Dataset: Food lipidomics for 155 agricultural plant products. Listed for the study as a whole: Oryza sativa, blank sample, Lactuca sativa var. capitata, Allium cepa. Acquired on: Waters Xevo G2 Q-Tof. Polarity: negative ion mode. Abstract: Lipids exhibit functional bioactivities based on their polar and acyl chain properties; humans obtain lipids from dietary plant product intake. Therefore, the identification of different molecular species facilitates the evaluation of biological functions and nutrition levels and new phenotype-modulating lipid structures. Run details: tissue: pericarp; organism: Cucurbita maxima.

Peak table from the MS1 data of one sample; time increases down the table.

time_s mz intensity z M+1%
771 791.409 3.5e2 - -
772 160.842 4.8e2 - -
772 801.421 1.9e2 - -
772 162.838 6.2e2 - -
772 692.431 4.9e2 - -
772 698.483 3.2e2 - -
773 318.721 2.1e2 - -
773 141.872 2.0e2 - -
773 182.918 1.9e2 - -
773 164.835 2.6e2 - -
774 182.837 2.9e2 - -
774 318.716 2.4e2 - -
775 162.840 5.1e2 - -
775 130.967 4.0e2 - -
775 136.053 2.0e2 - -
775 144.883 3.5e2 - -
776 304.915 5.2e2 - -
776 694.476 2.6e2 - -
777 106.040 4.9e2 - -
777 321.909 2.4e2 - -
777 127.051 2.0e2 - -
777 182.840 2.0e2 - -
777 697.490 6.3e2 - -
777 324.715 2.7e2 - -
777 673.486 3.0e2 - -
777 188.970 2.9e2 - -
778 134.037 2.2e2 - -
778 146.940 2.1e2 - -
778 170.873 1.9e2 - -
778 126.879 1.9e2 - -
778 123.054 2.9e2 - -
779 160.841 5.4e2 - -
779 182.920 5.0e2 - -
779 142.884 2.3e2 - -
779 136.049 2.1e2 - -
779 146.966 3.9e2 - -
779 697.480 3.6e2 - -
779 160.844 6.6e2 - -
779 130.971 2.3e2 - -
780 134.866 3.2e2 - -
780 182.833 2.3e2 - -
780 130.962 2.0e2 - -
780 106.042 2.9e2 - -
780 692.447 2.4e2 - -
781 187.862 4.0e2 - -
781 219.847 2.5e2 - -
781 137.011 2.5e2 - -
781 107.026 2.4e2 - -
781 109.038 7.3e2 - -
781 148.053 2.5e2 - -
781 182.838 2.2e2 - -
781 673.476 2.2e2 - -
781 318.931 2.0e2 - -
782 320.718 4.6e2 - -
783 219.844 5.5e2 - -
783 693.454 6.6e2 - -
783 174.959 6.5e2 - -
783 170.870 3.4e2 - -
783 221.844 2.4e2 - -
783 128.880 2.4e2 - -
784 160.842 5.2e2 - -
784 693.459 5.8e2 - -
784 178.981 2.3e2 - -
784 164.838 1.8e2 - -
785 670.458 5.2e2 - -
785 130.972 3.1e2 - -
785 210.894 2.6e2 - -
785 137.009 2.4e2 - -
785 162.840 4.3e2 - -
785 160.842 7.0e2 - -
785 134.864 4.7e2 - -
785 324.712 2.7e2 - -
786 320.713 3.8e2 - -
786 188.971 2.1e2 - -
786 134.032 1.9e2 - -
786 210.950 3.4e2 - -
786 695.463 2.8e2 - -
787 130.968 3.2e2 - -
787 276.742 2.0e2 - -
787 184.917 5.2e2 - -
787 146.939 2.6e2 - -
787 189.861 3.8e2 - -
787 219.845 2.6e2 - -
788 322.714 5.1e2 - -
788 144.879 5.1e2 - -
788 212.892 4.0e2 - -
788 146.964 4.2e2 - -
788 141.866 2.8e2 - -
788 106.042 2.2e2 - -
788 304.907 3.0e2 - -
788 137.011 2.9e2 - -
789 210.896 3.3e2 - -
789 203.939 2.8e2 - -
789 341.062 2.6e2 - -
789 693.465 2.7e2 - -
789 182.836 2.8e2 - -
789 187.866 3.0e2 - -
789 136.866 2.8e2 - -
790 162.842 7.5e2 - -
790 210.954 4.6e2 - -
790 694.453 3.9e2 - -
790 205.936 2.3e2 - -
790 228.980 2.4e2 - -
791 142.883 4.0e2 - -
791 670.463 3.7e2 - -
791 136.862 3.6e2 - -
791 203.945 3.2e2 - -
791 324.711 3.2e2 - -
791 166.908 3.0e2 - -
791 304.916 2.8e2 - -
792 318.722 3.7e2 - -
792 189.859 1.9e2 - -
792 144.880 2.2e2 - -
792 178.977 2.6e2 - -
792 322.719 6.0e2 - -
792 210.896 5.8e2 - -
792 146.940 3.8e2 - -
792 256.953 3.6e2 - -
793 278.740 3.4e2 - -
793 210.950 3.2e2 - -
793 206.970 2.4e2 - -
793 143.862 2.2e2 - -
793 672.472 1.9e2 - -
793 253.000 1.9e2 - -
793 228.983 6.0e2 - -
793 693.434 2.5e2 - -
793 203.937 2.1e2 - -
793 219.845 3.7e2 - -
793 184.920 3.8e2 - -
793 276.743 2.6e2 - -
794 174.958 6.1e2 - -
794 169.877 2.1e2 - -
794 691.432 4.2e2 - -
794 693.453 2.6e2 - -
794 124.053 2.1e2 - -
795 671.459 3.8e2 - -
795 304.912 2.4e2 - -
795 102.950 3.2e2 - -
795 304.919 2.1e2 - -
795 166.907 2.1e2 - -
795 320.720 5.5e2 - -
795 136.862 3.3e2 - -
795 695.480 2.6e2 - -
795 693.442 2.5e2 - -
796 671.469 4.2e2 - -
796 276.740 2.9e2 - -
796 174.950 5.7e2 - -
796 280.741 3.8e2 - -
796 232.763 3.2e2 - -
796 189.857 2.6e2 - -
796 206.980 2.0e2 - -
797 205.939 2.2e2 - -
797 144.876 3.3e2 - -
797 164.835 1.9e2 - -
797 228.984 2.7e2 - -
798 671.453 2.3e2 - -
798 180.840 7.4e2 - -
798 320.716 4.5e2 - -
798 232.771 3.7e2 - -
798 234.763 2.9e2 - -
798 219.845 2.4e2 - -
798 228.978 3.2e2 - -
798 693.451 2.1e2 - -
799 670.446 4.0e2 - -
799 189.862 2.5e2 - -
799 106.041 2.0e2 - -
799 210.953 4.8e2 - -
799 691.421 2.0e2 - -
799 102.951 1.9e2 - -
799 184.918 4.0e2 - -
799 234.759 2.0e2 - -
800 210.949 4.5e2 - -
800 166.910 3.3e2 - -
800 232.763 3.5e2 - -
801 174.956 5.5e2 - -
801 187.857 4.8e2 - -
801 276.741 4.4e2 - -
801 232.766 4.2e2 - -
801 320.713 3.8e2 - -
801 168.909 2.7e2 - -
802 160.842 5.5e2 - -
802 106.045 4.3e2 - -
802 228.982 4.0e2 - -
802 669.451 3.7e2 - -
802 234.764 4.0e2 - -
802 137.009 2.3e2 - -
802 274.744 2.0e2 - -
803 670.454 3.0e2 - -
803 106.041 5.0e2 - -
803 691.426 2.4e2 - -
804 162.840 6.3e2 - -
804 230.766 4.9e2 - -
804 174.961 4.6e2 - -
804 230.976 2.6e2 - -
804 223.802 2.4e2 - -
804 228.978 2.3e2 - -
804 232.762 4.0e2 - -
804 278.741 4.4e2 - -
804 298.999 4.2e2 - -
805 210.947 5.5e2 - -
